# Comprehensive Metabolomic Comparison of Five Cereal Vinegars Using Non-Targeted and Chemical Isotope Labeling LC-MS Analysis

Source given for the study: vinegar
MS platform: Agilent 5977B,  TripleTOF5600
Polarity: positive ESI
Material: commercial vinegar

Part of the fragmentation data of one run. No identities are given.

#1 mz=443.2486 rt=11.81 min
strong (>30%): 86.0981 425.1927 397.1551 333.0745
medium (5-30%): 426.1404 148.0869 148.0955 166.0841 293.0898 425.2218 308.0738 300.1713 84.0483 187.1483

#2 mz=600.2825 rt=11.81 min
strong (>30%): 217.1341 600.2755 485.2228 218.1367 361.1944 337.1470 457.2241 360.1866 240.0949
medium (5-30%): 246.1313 338.1488 484.2121 70.0673 485.2514

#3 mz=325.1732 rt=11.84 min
strong (>30%): 325.1711 226.1050
medium (5-30%): 212.0913 147.0890 307.1370 249.0975 307.1776 279.1360
weak (<5%): 207.0682 163.0402 70.0669 136.0456 164.0180 159.0871

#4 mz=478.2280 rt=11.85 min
strong (>30%): 389.1784 161.1054 162.0909
medium (5-30%): 245.0477 134.1002 278.1425 246.1417 296.1506 443.1746 432.1995 186.1292 263.1130 278.1570 308.0687

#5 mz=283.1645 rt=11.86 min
strong (>30%): 125.0715 211.1076 268.1186 253.0979 225.1023 70.0669
medium (5-30%): 267.1203 143.0594 167.0826 223.1196 197.1083 252.0970 223.0791 207.0220

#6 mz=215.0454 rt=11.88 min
strong (>30%): 114.0323 170.0213 188.0315
medium (5-30%): 215.0417 141.0431 88.0184 160.1096 140.0500 144.0421 169.0398 143.0707
weak (<5%): 169.0719 169.0885

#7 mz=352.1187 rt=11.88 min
strong (>30%): 334.1095
medium (5-30%): 352.1202 288.0966 209.0879 159.1114 147.0880 259.0966 260.1108 180.0812 157.0658 217.0784 260.1018 128.0698 220.0835

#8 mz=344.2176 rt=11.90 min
strong (>30%): 86.0982 72.0834 189.1223 231.1710
medium (5-30%): 303.0599 128.1076 213.1228 326.1394 69.0710 267.0800 55.0598 270.1698 114.0585 327.0700

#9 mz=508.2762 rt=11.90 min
strong (>30%): 508.2813 223.1103 166.0813 159.1094 120.0798 268.1711
medium (5-30%): 72.0832 286.1644 55.0595 322.1695 268.1460 322.1833 336.2498 244.1263

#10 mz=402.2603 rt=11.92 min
strong (>30%): 144.1014
medium (5-30%): 243.1691 257.1844 86.0970 231.1679 98.0987 271.1632 72.0825
weak (<5%): 69.0711

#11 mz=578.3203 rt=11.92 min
strong (>30%): 578.3192 217.1339
medium (5-30%): 245.1253 358.2032 560.1811 560.2846 441.2463 534.2167 70.0669 319.1144 263.1433 446.0974 136.0835
weak (<5%): 350.1356

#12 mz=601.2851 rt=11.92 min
strong (>30%): 486.2310 601.2764 361.2167 217.1272 583.2287 362.1964 218.1389
medium (5-30%): 389.0933 240.0981 361.1808 356.1758 337.1457 511.2684 263.1822

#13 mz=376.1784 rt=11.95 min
strong (>30%): 120.0794 263.1378 70.0679 116.0734 136.0772 117.0732 235.1425
medium (5-30%): 71.0703 84.0476 232.1096 211.1374 103.0567 263.1066 256.1123

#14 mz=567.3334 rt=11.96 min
strong (>30%): 295.1598
medium (5-30%): 182.0798 549.2670 338.1484

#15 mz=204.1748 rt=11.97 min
strong (>30%): 188.1422 204.1725 172.1119
medium (5-30%): 189.1482 173.1191 174.1258 161.1188 145.0892 144.0807
weak (<5%): 156.0805 146.0981

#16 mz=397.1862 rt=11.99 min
strong (>30%): 241.0889 351.1516 379.1560 119.0535
medium (5-30%): 380.1646 165.0738 91.0563 197.1243 282.1021 157.1122 265.1341 338.1375 177.0462 110.0653

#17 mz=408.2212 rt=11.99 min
strong (>30%): 86.0971 136.0762 249.1112 231.1097
medium (5-30%): 243.1465 215.1367 295.1654 277.1096 249.1581 243.1299 120.0788 121.0881 162.1002 204.0766

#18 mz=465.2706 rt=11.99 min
strong (>30%): 265.1524 173.1271 201.1200 72.0829 183.1133 282.1858 166.0853
medium (5-30%): 128.1057 447.1469 300.1918 283.0572 282.1638 221.1272 55.0580

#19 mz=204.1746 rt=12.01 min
strong (>30%): 188.1422 204.1733 172.1108
medium (5-30%): 189.1500 173.1199 174.1255 158.0974 161.1174 156.0828 143.0722 146.0955
weak (<5%): 144.0791

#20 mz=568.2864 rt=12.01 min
strong (>30%): 213.1236 453.2314 354.1706 425.2370 360.1890
medium (5-30%): 568.2939 70.0689 86.0978 245.1255 120.0791 116.0715 326.1662 217.1360 72.0832

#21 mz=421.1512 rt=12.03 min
strong (>30%): 219.0762 177.0951 421.1567 181.0480 403.1380 403.1801 214.1101 186.0850 269.0795 167.0677 153.0621 375.1922 321.1294 309.0975

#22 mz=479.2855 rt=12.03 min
strong (>30%): 382.1907 295.1645 265.1205 86.0986 461.2033 461.2432 239.0988 433.1907 364.1651
medium (5-30%): 142.0437 433.1225 296.1102 241.1194 126.0964

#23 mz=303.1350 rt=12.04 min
strong (>30%): 132.0810 257.1264
medium (5-30%): 130.0630 70.0667 303.1371 178.0889 105.0694 98.0587 212.0769 86.0987 117.0586 72.0826 153.0658 186.1418

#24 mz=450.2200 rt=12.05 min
strong (>30%): 450.2169
medium (5-30%): 432.1848 353.1698
weak (<5%): 392.1602 307.1642 262.1462 253.1354 240.0808 238.0623 236.0763 208.0341 120.0797 291.0950 263.1079

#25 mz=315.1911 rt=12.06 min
strong (>30%): 144.1012 128.0713 70.0668
medium (5-30%): 86.1014 98.0986 199.0884 84.0473 269.0991 100.0816 225.1236 222.0616 197.1259 187.0844
weak (<5%): 184.0498

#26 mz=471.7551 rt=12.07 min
strong (>30%): 214.1185 110.0723 178.1313 166.0640 72.0825 414.2491
medium (5-30%): 169.0967 356.1897 251.1513 398.1590 233.1342 356.1744 197.0922 442.2174

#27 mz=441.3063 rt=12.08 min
strong (>30%): 227.1736 199.1808 86.0971 229.1514 326.2426
medium (5-30%): 70.0672 116.0685 395.1767 215.1452 229.1657 423.1823 185.1668 330.1377 397.2252

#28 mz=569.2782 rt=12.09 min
strong (>30%): 213.1229 214.1216 569.2810 361.1852 453.2274 552.3062 551.2023
medium (5-30%): 360.1962 120.0833 70.0684 245.1323 71.0724 454.1983 417.1237

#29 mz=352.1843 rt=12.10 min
strong (>30%): 352.1862 239.1014
medium (5-30%): 253.1107 334.1363 198.0967 282.1510 193.0866 293.1465 290.1314 237.1291 218.1069 91.0577 120.0781
weak (<5%): 163.0841

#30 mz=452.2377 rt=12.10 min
strong (>30%): 146.0833 259.1693 100.0761 339.2065
medium (5-30%): 283.0728 86.0978 338.1987 212.1456 115.0879 259.1537 242.1639 121.0301 452.2357 70.0676

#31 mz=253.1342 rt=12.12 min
strong (>30%): 173.1061 253.1347
medium (5-30%): 81.0350 135.0923 182.0841 207.1516 145.0669 251.1119 238.1059 147.0822 189.1266 180.8997 53.0403 130.8970

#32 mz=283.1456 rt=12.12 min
strong (>30%): 253.0954 268.1204 283.1439
medium (5-30%): 252.0845 180.0794 156.0978 181.0705 138.0897 239.1141 70.0680 210.0778 267.1119 253.1242 223.0845

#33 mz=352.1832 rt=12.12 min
strong (>30%): 352.1884 239.0955
medium (5-30%): 172.0413 306.1465 198.0930 311.0907 253.1118 334.2576 260.1507 211.0002 316.2295 177.1064 174.1327 267.0992

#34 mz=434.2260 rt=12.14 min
strong (>30%): 434.2209 263.1388
medium (5-30%): 144.1003 70.0690 289.1420 120.0803 416.2388 416.1701 167.0901 291.1538 275.1472 259.1174 231.0701 121.0852

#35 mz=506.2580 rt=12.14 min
strong (>30%): 506.2505 407.1871
medium (5-30%): 336.1535
weak (<5%): 318.1499 361.1753 230.1391 389.1908 247.0957 371.1547 488.2423 460.1834 444.1799 219.1062

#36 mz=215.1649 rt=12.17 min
strong (>30%): 72.0830 215.1647
medium (5-30%): 103.0569 170.1602 56.0563 84.0827 142.1481 141.1437 140.1450 87.1045 171.0939 74.0894 86.0953 140.1353

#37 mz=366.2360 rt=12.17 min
strong (>30%): 366.2338
medium (5-30%): 253.1517 137.0573 181.0484 313.1140 348.2160
weak (<5%): 302.1134 163.0676 154.0762 185.0855 186.0832 186.1015 331.1185 320.1807

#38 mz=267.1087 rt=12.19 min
strong (>30%): 267.1120 142.1251
medium (5-30%): 249.1042 206.0817 235.0883 144.0755 180.0807 207.0963 168.0773 189.0564 203.0733 221.1131 169.0690 124.0382

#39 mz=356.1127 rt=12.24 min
strong (>30%): 266.0801 174.0546 356.1122 146.0595
medium (5-30%): 281.1055 237.0831 236.0634 209.0793 224.1077 220.0758 338.1428 180.0744 200.0678 252.1042

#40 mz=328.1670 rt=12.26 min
strong (>30%): 164.1176
medium (5-30%): 127.0857 99.0918 197.0919 86.0986 136.0909 155.0832 72.0844 137.0603 158.0937
weak (<5%): 85.0389 153.0672 204.1026 328.1704

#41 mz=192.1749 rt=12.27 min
strong (>30%): 192.1731 122.0939 106.0662
medium (5-30%): 174.0981 72.9405
weak (<5%): 107.0758

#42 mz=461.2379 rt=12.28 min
strong (>30%): 461.2376
medium (5-30%): 364.1788 443.1855 285.1018 415.1975
weak (<5%): 318.1709 364.1955 346.1696 251.0968 251.1395 249.0874 415.1472 346.2014 318.1886

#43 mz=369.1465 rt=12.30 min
strong (>30%): 148.0737 194.0796 323.1327 237.0775 135.0645 120.0833 333.2129 323.1481 107.0476 132.0787 238.0710
medium (5-30%): 323.1666 266.0806 232.0878

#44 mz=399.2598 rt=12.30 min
strong (>30%): 86.0990 116.0697 381.1505 143.1178 171.1127 284.1982
medium (5-30%): 70.0680 229.1546 201.0478 353.1169 281.0806 143.1323 382.1527 184.0758

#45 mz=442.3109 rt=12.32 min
strong (>30%): 213.1605 214.1629 86.0991 327.2420 186.1662 185.1642 116.0710 177.0576 87.1001 266.0921 229.1484 72.0821
medium (5-30%): 70.0714 327.2110

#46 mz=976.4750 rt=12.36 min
strong (>30%): 506.2559 493.2017 976.4630
medium (5-30%): 492.2624

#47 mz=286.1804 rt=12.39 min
strong (>30%): 286.1787 255.1589 254.1525 184.0755 185.0809
medium (5-30%): 216.1004 167.0747 156.0835 226.1589 166.0654 183.0702 168.0835 198.0911
weak (<5%): 180.0854

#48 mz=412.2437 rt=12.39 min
strong (>30%): 198.1100 170.1158 72.0825 215.1394 297.1753
medium (5-30%): 116.0724 152.1073 99.0425 205.0758 138.0932 71.0489 55.0591 180.1028 394.2380

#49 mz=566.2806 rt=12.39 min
strong (>30%): 338.1359 423.2297
medium (5-30%): 451.2262 209.0946 181.0988 451.2043 215.1360 481.1579 102.0557 310.1371 243.1280 116.0724 197.1289 520.1313

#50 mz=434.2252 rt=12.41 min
strong (>30%): 434.2201
medium (5-30%): 337.1704 238.1022 291.1660
weak (<5%): 406.2388 319.1706 128.0728 219.0999 416.1700 287.1414 263.1432 416.1974 390.2341 203.1029

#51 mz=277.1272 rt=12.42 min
strong (>30%): 87.0467 235.1630 70.0693 69.0379 206.0176 187.0786
medium (5-30%): 56.9653 177.0668 169.0709 147.0487 133.0947

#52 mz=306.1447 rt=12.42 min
strong (>30%): 236.1348 278.1396
medium (5-30%): 159.0656 120.0784 288.1563 219.1146 260.1180 144.0767 218.1161 121.0837 158.0687 82.0311 131.0527 288.1348

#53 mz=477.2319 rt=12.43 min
strong (>30%): 294.1419 459.1458 249.1186 72.0825 477.2271 441.1868 380.1990 187.1056 112.0776
medium (5-30%): 265.1445 221.0858 120.0835 166.0794 364.1651

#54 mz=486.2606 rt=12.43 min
strong (>30%): 258.1436 86.0952 371.2351 229.1545
medium (5-30%): 277.1786 230.1459 143.1150 148.0639 343.2392 199.1750 116.0705 120.0826 353.2353 341.1507

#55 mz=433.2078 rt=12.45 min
strong (>30%): 433.2050 120.0803
medium (5-30%): 387.1952 86.0974 415.2179 415.1649 70.0674 353.1566 69.0733 274.1103 223.1086 286.1416 268.1380 264.1298

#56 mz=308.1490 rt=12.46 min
strong (>30%): 151.0759
medium (5-30%): 91.0556 119.0497 290.1529 206.0949
weak (<5%): 184.0870

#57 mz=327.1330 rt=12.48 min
strong (>30%): 230.0781 98.9841 152.0621 309.0454 281.1707 217.1401 233.0295 115.0531
medium (5-30%): 70.0676 215.0283 132.0717 291.1864 151.0506 238.0633

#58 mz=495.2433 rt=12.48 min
strong (>30%): 217.0841 189.0820 86.0978 378.1889 279.1743
medium (5-30%): 118.0430 477.1702 245.0856 310.1740 287.1906 279.1637 270.0984 149.0656 137.0565

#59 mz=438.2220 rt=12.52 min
strong (>30%): 438.2273 201.0564 245.1501
medium (5-30%): 132.0690 225.1024 86.0989 145.0584 420.2195 320.1463 307.1231 279.1577 420.1931 420.1599 226.0753

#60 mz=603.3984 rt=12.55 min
strong (>30%): 199.1736 227.1743 246.1318 358.2699 586.3093 242.0846
medium (5-30%): 86.0950 603.4021 225.0728 377.2003 361.1968 349.1410 178.0484 506.2538

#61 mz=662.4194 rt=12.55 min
strong (>30%): 227.1753 358.2753 199.1816 228.1824 644.3068
medium (5-30%): 86.0971 380.1704 358.2581 644.2604 185.1313 322.1217 213.1195 400.2162 200.1783

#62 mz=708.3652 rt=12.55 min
strong (>30%): 359.2667 185.1287 358.2755 199.1838 350.2128 86.0980 351.2088 355.1841 227.1834 690.2307 227.1705 364.1492 228.1773
medium (5-30%): 664.3474

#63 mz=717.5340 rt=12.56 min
strong (>30%): 199.1757 359.2852 200.1854 358.2725 86.0983 227.1694 627.2371 364.1362 360.2729 360.2347 671.3133 602.2015 586.1778 227.1824

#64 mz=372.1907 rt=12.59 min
strong (>30%): 268.0001 251.9677 266.9986 250.9709 282.0470 356.0615 73.0498 225.1135 356.0755
medium (5-30%): 354.1865 354.1201 162.0993 249.9875 200.1097

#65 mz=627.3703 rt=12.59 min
strong (>30%): 627.3739 282.1820 395.2623
medium (5-30%): 205.0477 183.1483 367.2661 211.1439 494.3331 494.3607 609.2408 70.0665 494.3155 466.3179 466.3406

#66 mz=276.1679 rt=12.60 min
strong (>30%): 151.0726 208.0943 91.0564 119.0481
medium (5-30%): 216.0742 209.1250 276.1648 202.0866 136.0520 148.9072 65.0411 117.0607 134.0944 105.0686

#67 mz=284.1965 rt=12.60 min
strong (>30%): 105.0362 143.1172 240.1529 77.0417 126.0534 201.1217 95.0144
medium (5-30%): 167.0840 70.0674 149.0587 72.0786 198.1248 120.0974 109.0681

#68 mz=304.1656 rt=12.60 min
strong (>30%): 276.1683 209.1263 134.0966
medium (5-30%): 70.0666 125.0714 154.0736 181.1308 84.0798 153.0636
weak (<5%): 98.0608 286.1311

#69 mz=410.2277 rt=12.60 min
strong (>30%): 410.2230
medium (5-30%): 251.1374 120.0832 297.1431 279.1313 392.1841 86.0982 260.1165 364.2029 96.0464 318.1346
weak (<5%): 392.2041 322.0976 176.1066

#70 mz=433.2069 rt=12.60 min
strong (>30%): 86.0989 415.1944 268.1693 127.0914 70.0680 168.0650 155.0788 284.1077
medium (5-30%): 277.0961 72.0819 387.1514 387.1709 387.2106 387.2264

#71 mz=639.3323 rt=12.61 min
strong (>30%): 524.2629 639.3229 395.2237 367.2330 86.0973
medium (5-30%): 227.1054 254.1470 621.2166 524.2924 327.1328 311.1106 243.1350 243.1463 327.1150

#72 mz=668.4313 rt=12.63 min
strong (>30%): 312.2279 213.1611 244.1307 185.1663
medium (5-30%): 425.3134 408.1620 357.2235 397.3119 666.2778 226.0901 327.1523 169.1021 668.4259 113.0741

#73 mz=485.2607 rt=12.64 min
strong (>30%): 86.0982 245.1833 354.1697 485.2585 326.1588
medium (5-30%): 326.1807 197.1316 467.1592 467.1988 421.1888 84.0450 467.2370 457.2032 223.0791

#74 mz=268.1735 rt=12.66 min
strong (>30%): 143.1264 268.1713 142.1231
medium (5-30%): 70.0676 86.0624 210.1318 82.0670 87.0637 250.1444 71.0746 100.0762 97.0884 91.0566 80.0518

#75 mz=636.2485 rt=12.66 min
strong (>30%): 309.0957 177.0530
medium (5-30%): 145.0272 636.2540 441.1338 405.1155
weak (<5%): 195.0619

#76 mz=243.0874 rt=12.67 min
strong (>30%): 172.0833 198.0629 170.0717 145.0754 243.0904
medium (5-30%): 77.0378 157.0600 91.0554 200.0800 130.0584 118.0646 143.0623 103.0538 81.0691

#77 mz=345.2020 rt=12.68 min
strong (>30%): 86.0970 200.1243 182.1175
medium (5-30%): 69.0726 55.0560 132.0670 198.0803 139.1031 247.1170 135.0845 291.0505 72.0841 249.0765 105.0673

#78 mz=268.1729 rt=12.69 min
strong (>30%): 143.1257 222.1431 142.1231
medium (5-30%): 137.0219 86.0604 70.0675 222.1505 222.0891 124.9738 143.1383 128.0644 87.0630 154.0611 81.0399

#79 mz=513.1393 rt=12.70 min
strong (>30%): 323.0937 513.1417 340.0910 263.0701
medium (5-30%): 265.0815 398.2538 109.0293 248.0455 300.1877 322.0862 280.0667 291.0689 239.0716 431.1262

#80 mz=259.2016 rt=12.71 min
strong (>30%): 86.0984 72.0827 146.1170
medium (5-30%): 69.0721 55.0578 241.0897 147.0941 57.0613
weak (<5%): 175.0912

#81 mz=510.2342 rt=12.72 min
strong (>30%): 213.1300 189.0888 236.0804 207.1088 137.0607 492.2151 492.2683 131.0439 363.1800 355.1004 86.0977 210.1229 241.1555
medium (5-30%): 175.0743

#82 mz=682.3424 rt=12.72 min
strong (>30%): 378.1967
medium (5-30%): 265.1267 327.1502
weak (<5%): 680.2031 664.2645 568.3481

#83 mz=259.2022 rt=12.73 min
strong (>30%): 86.0977 72.0831 146.1178
medium (5-30%): 69.0724 55.0581

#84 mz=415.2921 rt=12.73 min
strong (>30%): 231.1682 185.1254 157.1338 86.0975 72.0833
medium (5-30%): 284.1981 130.0477 260.1586 147.0754 143.1196 213.1497 260.1459 397.1518 245.1739

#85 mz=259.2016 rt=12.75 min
strong (>30%): 86.0983 72.0829 146.1173
medium (5-30%): 69.0723 55.0574
weak (<5%): 185.1665

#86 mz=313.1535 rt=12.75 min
strong (>30%): 154.0851 126.0910
medium (5-30%): 267.1632 84.0454 223.1256
weak (<5%): 181.0923

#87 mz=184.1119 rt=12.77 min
strong (>30%): 169.0863 184.1098 168.0793 167.0719
medium (5-30%): 141.0667 115.0539 154.0630 156.0777 128.0611 166.0692 127.0573 139.0530
weak (<5%): 77.0384

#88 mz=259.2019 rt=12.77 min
strong (>30%): 86.0979 72.0832 146.1176
medium (5-30%): 69.0723 55.0576

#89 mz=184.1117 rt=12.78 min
strong (>30%): 169.0869 184.1105 168.0794 167.0717 141.0673
medium (5-30%): 115.0536 156.0777 154.0629 128.0609 166.0656 139.0550 127.0542
weak (<5%): 140.0612

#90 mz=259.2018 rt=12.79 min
strong (>30%): 86.0980 72.0829 146.1179
medium (5-30%): 69.0723 55.0577 185.1648

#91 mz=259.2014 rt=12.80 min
strong (>30%): 86.0979 72.0825 146.1178
medium (5-30%): 69.0729 55.0567 259.2024
weak (<5%): 57.0582
